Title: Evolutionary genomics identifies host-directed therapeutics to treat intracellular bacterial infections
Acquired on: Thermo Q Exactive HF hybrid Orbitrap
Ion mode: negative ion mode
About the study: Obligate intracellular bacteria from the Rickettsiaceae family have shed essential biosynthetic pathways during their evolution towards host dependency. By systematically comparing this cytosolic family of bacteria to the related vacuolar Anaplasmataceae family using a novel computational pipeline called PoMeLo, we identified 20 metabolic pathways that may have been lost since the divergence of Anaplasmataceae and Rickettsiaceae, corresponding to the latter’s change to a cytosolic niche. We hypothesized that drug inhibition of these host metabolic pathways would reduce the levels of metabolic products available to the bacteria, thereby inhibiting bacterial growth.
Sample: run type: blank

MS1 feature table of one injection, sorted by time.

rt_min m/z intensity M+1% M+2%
1.01 240.9108 5.2e5 - -
1.01 306.8684 2.6e5 - -
1.01 191.9283 1.8e5 - -
1.01 386.8409 1.7e5 - -
1.01 156.0124 1.6e5 - -
1.01 110.9337 1.6e5 - -
1.01 258.0804 1.5e5 - -
1.01 91.0592 1.4e5 - -
1.01 298.8349 1.3e5 - -
1.01 130.0873 1.3e5 - -
1.01 150.0420 1.2e5 - -
1.01 100.9534 1.1e5 - -
1.01 116.0716 1.0e5 - -
1.01 210.0592 9.6e4 - -
1.01 105.9358 7.4e4 - -
1.01 88.0404 7.4e4 - -
1.01 226.0542 5.7e4 - -
1.01 300.8321 5.4e4 - -
1.01 193.9265 5.3e4 - -
1.02 335.8618 6.1e5 - -
1.02 82.9541 2.7e5 - -
1.02 207.9185 2.4e5 - -
1.02 334.8640 2.3e5 - -
1.02 101.9518 2.1e5 - -
1.02 174.9559 2.0e5 - -
1.02 325.8330 1.3e5 - -
1.02 179.9027 1.2e5 - -
1.02 84.9512 9.7e4 - -
1.02 172.9577 7.9e4 - -
1.02 340.8541 7.3e4 - -
1.02 91.9212 5.8e4 - -
1.03 482.7897 7.2e4 - -
1.04 123.9019 3.3e5 - -
1.04 134.8368 2.0e5 - -
1.04 326.8299 1.9e5 - -
1.04 146.9061 1.2e5 - -
1.04 316.8698 1.1e5 - -
1.04 316.8010 1.0e5 - -
1.04 146.9721 9.1e4 - -
1.04 174.8648 8.8e4 - -
1.04 334.8805 7.8e4 - -
1.04 328.8281 7.3e4 - -
1.04 318.7982 6.9e4 - -
1.04 71.0138 6.6e4 - -
1.04 204.9364 5.5e4 - -
1.04 233.9298 7.3e5 - -
1.04 172.8677 6.2e5 - -
1.04 136.9097 5.9e5 - -
1.04 223.8999 5.8e5 - -
1.04 138.8600 4.8e5 - -
1.04 126.8809 4.8e5 - -
1.04 329.8095 4.7e5 14 67
1.04 182.8964 4.5e5 - -
1.04 321.8721 4.5e5 14 25
1.04 299.9190 4.4e5 - -
1.04 201.8019 4.2e5 - -
1.04 186.9338 3.9e5 - -
1.04 163.9081 3.8e5 - -
1.04 205.8396 3.7e5 - -
1.04 207.8367 3.6e5 - -
1.04 360.8810 3.5e5 - -
1.04 188.9415 3.4e5 - -
1.04 128.8780 2.8e5 - -
1.04 259.8161 2.6e5 - -
1.04 177.9129 2.5e5 - -
1.04 138.9068 2.4e5 - -
1.04 99.9258 2.4e5 - -
1.04 223.7982 2.4e5 - -
1.04 248.9218 2.3e5 - -
1.04 408.8808 2.3e5 - -
1.04 157.9311 2.3e5 - -
1.04 311.8433 2.0e5 - -
1.04 344.8644 1.9e5 - -
1.04 215.8685 1.8e5 - -
1.04 222.9026 1.7e5 - -
1.04 521.8139 1.7e5 - -
1.04 352.8467 1.7e5 - -
1.04 388.8760 1.6e5 - -
1.04 136.8945 1.6e5 - -
1.04 493.8189 1.5e5 - -
1.04 185.9473 1.5e5 - -
1.04 190.9784 1.5e5 - -
1.04 142.9438 1.4e5 - -
1.04 337.8433 1.4e5 - -
1.04 92.9199 1.4e5 - -
1.04 224.1656 1.3e5 - -
1.04 111.0199 1.2e5 - -
1.04 190.8814 1.2e5 - -
1.04 347.8722 1.2e5 - -
1.04 354.8438 1.2e5 - -
1.04 475.8085 1.2e5 - -
1.04 462.8003 1.1e5 - -
1.04 209.8337 1.1e5 - -
1.04 293.8325 1.1e5 - -
1.04 102.9568 1.0e5 - -
1.04 267.9527 1.0e5 - -
1.04 303.8614 1.0e5 - -
1.04 289.8902 9.8e4 - -
1.04 129.9362 9.8e4 - -
1.04 178.9042 9.5e4 - -
